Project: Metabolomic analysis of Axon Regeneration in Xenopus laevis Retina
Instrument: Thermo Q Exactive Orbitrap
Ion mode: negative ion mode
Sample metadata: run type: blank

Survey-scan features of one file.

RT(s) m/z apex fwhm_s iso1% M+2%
789 92.0057 1.9e4 7 - -
789 158.8457 1.5e4 5 - -
789 102.9555 1.3e4 16 - -
789 92.9267 8.6e3 7 - -
789 93.0066 8.2e3 10 - -
789 94.9892 7.5e3 7 - -
789 107.9926 7.3e3 13 - -
789 94.9237 4.4e3 12 - -
789 96.9863 3.6e3 12 - -
789 88.0027 1.7e3 19 - -
789 91.0254 1.2e3 16 - -
789 195.8052 8.1e2 34 - -
789 117.9998 7.9e2 12 - -
789 215.1377 6.7e2 13 - -
791 82.9705 1.3e4 7 - -
797 196.8105 4.7e3 6 - -
799 136.8619 4.4e4 6 - -
799 155.8731 3.6e4 6 - -
799 187.8602 3.4e4 6 - -
799 158.8457 3.3e4 6 - -
799 84.9498 3.3e4 6 - -
799 218.0930 3.1e4 6 - -
799 193.8148 3.0e4 6 - -
799 219.8548 2.6e4 6 - -
799 92.0057 2.2e4 6 - -
799 257.8190 2.2e4 6 - -
799 189.8573 2.2e4 5 - -
799 255.8219 2.1e4 6 - -
799 127.0001 2.0e4 6 - -
799 180.9722 2.0e4 6 - -
799 136.8608 1.7e4 6 - -
799 166.8322 1.6e4 6 - -
799 129.9746 1.6e4 6 - -
799 123.9009 1.5e4 6 - -
799 161.8414 1.5e4 6 - -
799 157.8714 1.4e4 6 - -
799 170.8699 1.4e4 6 - -
799 204.9435 1.2e4 6 - -
799 190.9277 1.0e4 6 - -
799 439.6839 9.1e3 6 - -
799 223.8490 8.8e3 6 - -
799 441.6810 8.8e3 6 - -
799 172.8670 8.5e3 6 - -
799 107.9926 8.4e3 6 - -
799 184.8857 8.4e3 8 - -
799 157.8701 8.3e3 6 - -
799 92.9267 8.3e3 6 - -
799 94.9892 8.0e3 9 - -
799 180.8988 7.8e3 6 - -
799 259.8161 7.4e3 6 - -
799 218.8166 7.0e3 6 - -
799 119.9458 6.8e3 6 - -
799 194.9146 6.5e3 6 - -
799 220.8137 6.4e3 6 - -
799 218.9592 6.0e3 8 - -
799 125.8991 5.7e3 6 - -
799 221.8000 5.4e3 6 - -
799 159.8684 5.2e3 5 - -
799 381.1599 5.1e3 6 - -
799 135.9699 4.9e3 6 - -
799 186.8827 4.7e3 8 - -
799 223.7979 4.6e3 6 - -
799 125.8979 4.3e3 6 - -
799 200.1186 4.1e3 6 - -
799 174.9552 4.0e3 6 - -
799 203.7984 3.8e3 6 - -
799 203.9466 3.7e3 6 - -
799 96.9863 3.5e3 8 - -
799 170.9433 3.4e3 6 - -
799 169.8731 3.0e3 6 - -
799 127.8961 2.8e3 6 - -
799 140.9117 2.5e3 9 - -
799 96.9588 2.5e3 6 - -
799 238.9313 2.2e3 8 - -
799 222.8108 2.1e3 36 - -
799 146.9073 2.0e3 6 - -
799 185.8446 2.0e3 16 - -
799 148.9487 1.9e3 9 - -
799 305.9631 1.8e3 9 - -
799 248.8867 1.5e3 6 - -
799 208.9304 1.4e3 19 - -
799 182.8992 1.3e3 14 - -
799 159.8777 1.0e3 13 - -
799 188.8798 8.3e2 14 - -
799 141.8933 4.9e2 8 - -
800 162.8398 4.3e3 13 - -
800 87.6988 1.1e3 14 - -
805 187.8606 9.7e3 14 - -
807 156.0555 6.5e2 13 - -
810 207.8361 3.1e4 21 - -
810 127.0001 2.9e4 6 - -
810 187.8603 2.3e4 6 - -
810 129.9746 2.1e4 6 - -
810 248.9603 1.6e4 6 - -
810 146.9649 1.4e4 18 - -
810 189.8573 1.4e4 6 - -
810 170.8699 1.1e4 6 - -
810 196.8107 9.8e3 8 - -
810 157.8700 8.9e3 6 - -
810 190.9277 8.6e3 6 - -
810 204.9435 7.9e3 6 - -
810 180.8989 7.6e3 6 - -
810 316.9478 5.6e3 6 - -
810 170.9433 5.5e3 6 - -
810 159.8685 4.8e3 8 - -
810 194.9146 3.8e3 6 - -
810 186.8828 3.6e3 6 - -
810 146.9376 2.9e3 8 - -
810 225.7954 2.8e3 10 - -
810 196.9463 2.8e3 21 - -
810 384.9354 2.2e3 9 - -
810 307.9605 2.0e3 8 - -
810 148.9488 2.0e3 6 - -
810 412.9664 1.8e3 13 - -
810 136.9087 1.6e3 11 - -
810 333.9380 1.4e3 13 - -
810 332.9218 1.3e3 6 - -
810 230.7659 1.3e3 18 - -
810 145.0496 1.1e3 54 - -
810 320.9347 1.1e3 45 - -
810 480.9538 8.6e2 35 - -
810 184.9591 7.3e2 11 - -
811 119.0338 1.8e4 14 - -
811 221.8519 1.8e4 8 - -
811 102.9556 1.2e4 6 - -
811 168.8746 7.7e2 19 - -
811 199.0348 5.8e2 13 - -
813 80.9735 2.0e4 11 - -
813 167.8355 1.5e3 11 - -
813 124.8934 6.7e2 20 - -
816 158.9900 1.4e4 19 - -
816 158.9775 3.8e3 16 - -
816 90.9934 1.6e3 13 - -
816 91.0104 1.3e3 16 - -
816 91.0255 1.3e3 24 - -
816 789.2956 1.2e3 33 - -
816 197.7988 1.0e3 58 - -
816 120.0371 9.5e2 20 - -
816 277.1304 8.7e2 28 - -
816 362.9696 8.3e2 26 - -
816 152.9245 7.3e2 30 - -
816 90.9952 5.7e2 15 - -
816 179.8619 4.3e2 13 - -
820 96.9588 2.6e3 18 - -
820 88.0027 2.2e3 37 - -
820 195.8152 1.6e3 12 - -
820 98.9055 1.4e3 17 - -
820 117.9998 1.3e3 46 - -
820 154.8975 8.7e2 10 - -
820 75.0074 7.8e2 20 - -
820 256.9591 7.1e2 20 - -
820 260.1404 6.9e2 15 - -
820 201.1220 6.6e2 15 - -
820 131.2377 3.7e2 18 - -
821 84.9498 3.7e4 12 - -
821 82.9706 2.7e4 16 - -
821 92.9267 1.0e4 13 - -
821 107.9926 8.5e3 5 - -
821 94.9892 8.3e3 15 - -
821 467.7152 4.5e3 10 - -
821 104.9526 4.4e3 12 - -
821 106.0214 2.6e3 23 - -
821 116.0027 2.1e3 17 - -
821 87.7023 9.1e2 24 - -
821 271.9347 5.6e2 15 - -
823 94.9238 7.0e3 18 - -
823 91.0007 6.4e3 17 - -
823 469.7122 3.9e3 13 - -
823 96.9863 2.2e3 18 - -
823 183.8475 1.9e3 12 - -
823 789.2831 1.5e3 15 - -
823 116.9712 1.5e3 15 - -
823 180.8774 1.3e3 13 - -
823 96.9208 1.3e3 18 - -
823 90.9792 1.1e3 22 - -
823 87.6992 1.0e3 51 - -
823 110.8978 6.0e2 40 - -
823 168.8312 5.6e2 18 - -
825 155.8731 3.7e4 23 - -
825 158.8457 2.0e4 10 - -
825 198.8077 1.3e4 23 - -
825 157.8713 1.2e4 15 - -
825 166.8322 1.1e4 8 - -
825 196.8106 1.0e4 12 - -
825 184.8857 5.5e3 13 - -
825 221.8000 5.2e3 8 - -
825 159.8684 4.1e3 13 - -
825 195.8052 3.0e3 13 - -
825 179.8410 2.9e3 15 - -
825 126.8798 2.6e3 8 - -
825 473.7063 1.5e3 20 - -
825 181.8378 1.1e3 21 - -
825 252.1085 9.4e2 18 - -
825 186.8633 7.1e2 12 - -
825 188.8605 6.7e2 24 - -
825 436.5761 5.5e2 18 - -
826 134.8935 1.0e4 10 - -
826 182.8992 1.3e3 33 - -
826 87.6981 1.0e3 44 - -
826 91.0057 7.8e2 20 - -
826 84.9570 7.0e2 15 - -
826 98.9478 6.0e2 20 - -
828 195.8034 1.0e3 20 - -
828 201.9092 6.9e2 12 - -
828 230.7660 5.9e2 9 - -
831 84.9498 2.3e4 6 - -
831 82.9706 1.8e4 9 - -
831 87.6999 8.5e2 38 - -
831 202.9868 8.2e2 28 - -
835 193.8149 3.4e4 31 - -
835 167.8357 3.7e3 20 - -
835 182.9292 3.3e3 7 - -
835 230.9144 1.1e3 25 - -
835 184.0188 6.8e2 42 - -
837 255.8220 4.0e4 8 - -
837 257.8191 3.7e4 8 - -
837 161.8414 1.8e4 11 - -
837 129.9746 1.7e4 12 - -
837 259.8161 1.3e4 9 - -
837 200.8048 9.6e3 14 - -
837 119.9458 8.6e3 12 - -
837 138.8590 7.9e3 11 - -
837 135.9699 5.6e3 11 - -
837 170.9434 5.2e3 11 - -
837 179.9020 4.1e3 21 - -
837 140.9117 3.2e3 11 - -
837 195.8053 3.2e3 12 - -
837 148.9487 2.9e3 18 - -
837 173.0842 2.8e3 23 - -
837 138.9199 2.7e3 8 - -
837 127.8962 2.5e3 18 - -
837 121.9429 2.5e3 14 - -
837 217.8596 2.5e3 14 - -
837 253.8266 2.3e3 25 - -
837 156.9955 2.1e3 8 - -
837 142.9087 2.0e3 20 - -
837 279.8664 1.7e3 15 - -
837 112.9864 1.6e3 21 - -
837 220.9597 1.5e3 17 - -
837 141.0158 1.5e3 17 - -
837 181.8990 1.5e3 35 - -
837 276.9916 1.4e3 30 - -
837 254.9970 1.4e3 11 - -
837 130.9555 1.2e3 29 - -
837 412.9666 1.2e3 21 - -
837 225.8461 1.2e3 25 - -
837 160.9533 1.2e3 19 - -
837 240.9284 1.1e3 12 - -
837 435.6914 1.1e3 21 - -
837 125.8718 1.0e3 50 - -
837 197.0377 9.2e2 32 - -
837 232.7635 9.1e2 36 - -
837 164.8989 8.9e2 32 - -
837 278.0730 8.8e2 12 - -
837 159.9785 8.5e2 28 - -
837 197.3187 6.4e2 12 - -
837 260.8159 6.4e2 27 - -
837 218.9648 5.0e2 15 - -
838 219.8548 4.0e4 6 - -
838 221.8519 3.9e4 8 - -
838 173.0905 2.8e4 9 - -
838 84.9498 2.7e4 18 - -
838 180.9722 2.7e4 9 - -
838 123.9009 2.7e4 12 - -
838 158.8457 2.5e4 8 - -
838 223.8490 1.3e4 6 - -
838 128.9584 1.3e4 9 - -
838 189.8574 1.2e4 11 - -
838 163.8385 1.2e4 12 - -
838 125.8991 1.1e4 12 - -
838 91.0024 1.0e4 12 - -
838 221.8001 8.3e3 12 - -
838 125.8979 8.3e3 9 - -
838 204.9435 7.9e3 8 - -
838 223.7981 7.0e3 12 12 83
838 94.9892 6.8e3 8 - -
838 159.8684 6.6e3 25 - -
838 197.8123 5.5e3 9 - -
838 189.9308 5.1e3 11 - -
838 330.9636 3.9e3 11 - -
838 174.9552 3.7e3 9 - -
838 96.9588 3.6e3 9 - -
838 163.8459 3.2e3 24 - -
838 193.9178 3.2e3 9 - -
838 203.8438 3.1e3 11 - -
838 203.9465 3.1e3 30 - -
838 188.9710 3.0e3 9 - -
838 166.8340 2.6e3 11 - -
838 118.9296 2.5e3 9 - -
838 256.8218 2.5e3 17 - -
838 192.9282 2.4e3 29 - -
838 195.8151 2.4e3 15 - -
838 105.9591 2.4e3 14 - -
838 150.8856 2.3e3 21 - -
838 126.8798 2.3e3 11 - -
838 206.9439 2.2e3 9 - -
838 148.9055 2.2e3 12 - -
838 144.8938 2.0e3 36 - -
838 215.8680 1.8e3 9 - -
838 172.8703 1.7e3 11 - -
838 247.8900 1.6e3 28 - -
838 211.8303 1.6e3 14 - -
838 144.8926 1.3e3 55 - -
838 265.8509 1.3e3 15 - -
838 199.7976 1.3e3 20 - -
838 186.8634 1.2e3 8 - -
838 145.9406 1.1e3 25 - -
838 305.9632 1.1e3 14 - -
838 217.8650 1.1e3 22 - -
838 162.9115 1.1e3 52 - -
838 789.2535 1.0e3 11 - -
838 227.7931 1.0e3 21 - -
838 442.6820 9.5e2 12 - -
838 140.9850 9.3e2 25 - -
838 120.9266 8.8e2 18 - -
838 114.9345 8.6e2 15 - -
838 142.9741 8.6e2 14 - -
838 154.8975 8.2e2 12 - -
838 100.9035 6.6e2 19 - -
838 437.2215 6.4e2 25 - -
838 246.8046 6.3e2 14 - -
838 273.8269 5.9e2 12 - -
841 180.8775 1.9e3 15 - -
842 164.8356 2.6e4 11 - -
842 159.0065 7.1e2 26 - -
842 173.8281 6.1e2 17 - -
844 156.0555 9.1e2 10 - -
845 168.8311 7.7e2 11 - -
847 105.0180 2.8e4 12 - -
847 418.6052 7.0e3 14 - -
847 136.8910 4.5e3 9 - -
847 135.9699 4.0e3 20 - -
847 195.8054 3.8e3 12 - -
847 180.8778 3.5e3 12 - -
847 140.9169 2.2e3 8 - -
847 422.5993 2.0e3 25 - -
847 177.8646 1.4e3 32 - -
847 130.8880 1.1e3 9 - -
847 152.9244 1.1e3 12 - -
847 195.8831 8.0e2 25 - -
847 162.9389 7.9e2 25 - -
847 155.8908 6.0e2 19 - -
849 144.9224 8.1e3 17 - -
849 300.0959 1.0e3 21 - -
849 87.6977 1.0e3 34 - -
849 172.8416 8.1e2 29 - -
849 165.9020 7.1e2 16 - -
849 209.8264 6.3e2 9 - -
851 87.7026 9.2e2 26 - -
851 87.7045 6.3e2 23 - -
853 82.9706 3.3e4 23 - -
853 102.9555 1.1e4 11 - -
853 94.9238 7.1e3 7 - -
853 105.9592 3.6e3 16 - -
853 789.3109 1.3e3 31 - -
853 122.0083 1.3e3 17 - -
854 141.8932 7.8e2 45 - -
854 197.8366 7.5e2 12 - -
854 164.8322 6.0e2 32 - -
856 131.0349 6.9e2 12 - -
859 135.8936 6.5e3 7 - -
859 173.0841 3.6e3 9 - -
859 195.8044 2.9e3 11 - -
859 137.8907 2.3e3 16 - -
859 176.8760 9.3e2 20 - -
862 157.8714 2.2e4 12 - -
862 158.9901 2.1e4 32 - -
862 416.6081 7.8e3 12 - -
862 68.9944 6.7e3 29 - -
862 199.7990 4.2e3 29 - -
862 172.0831 2.6e3 12 - -
862 187.8936 1.6e3 11 - -
862 430.5852 1.5e3 9 - -
862 156.0556 1.5e3 12 - -
862 412.6531 1.5e3 18 - -
862 121.9119 1.1e3 15 - -
862 174.0875 8.9e2 11 - -
862 118.9912 7.0e2 31 - -
862 218.9857 6.9e2 26 - -
863 300.0961 1.9e3 11 - -
865 246.8046 1.1e3 9 - -
865 201.9093 8.8e2 12 - -
868 82.9706 3.3e4 24 - -
868 92.9267 1.2e4 7 - -
868 164.8383 6.2e3 7 - -
868 197.8147 3.4e3 13 - -
868 106.0214 1.9e3 18 - -
868 91.0043 1.8e3 7 - -
868 178.8722 1.0e3 18 - -
868 243.7548 8.1e2 12 - -
868 486.0681 8.0e2 14 - -
870 136.8906 3.0e4 8 - -
870 230.9144 1.5e3 24 - -
870 131.0350 1.2e3 10 - -
872 164.8359 1.6e4 7 - -
872 243.0095 7.7e2 38 - -
874 218.8166 4.6e4 13 - -
874 220.8138 4.2e4 13 - -
874 259.8161 3.5e4 8 - -
874 161.8413 3.3e4 8 - -
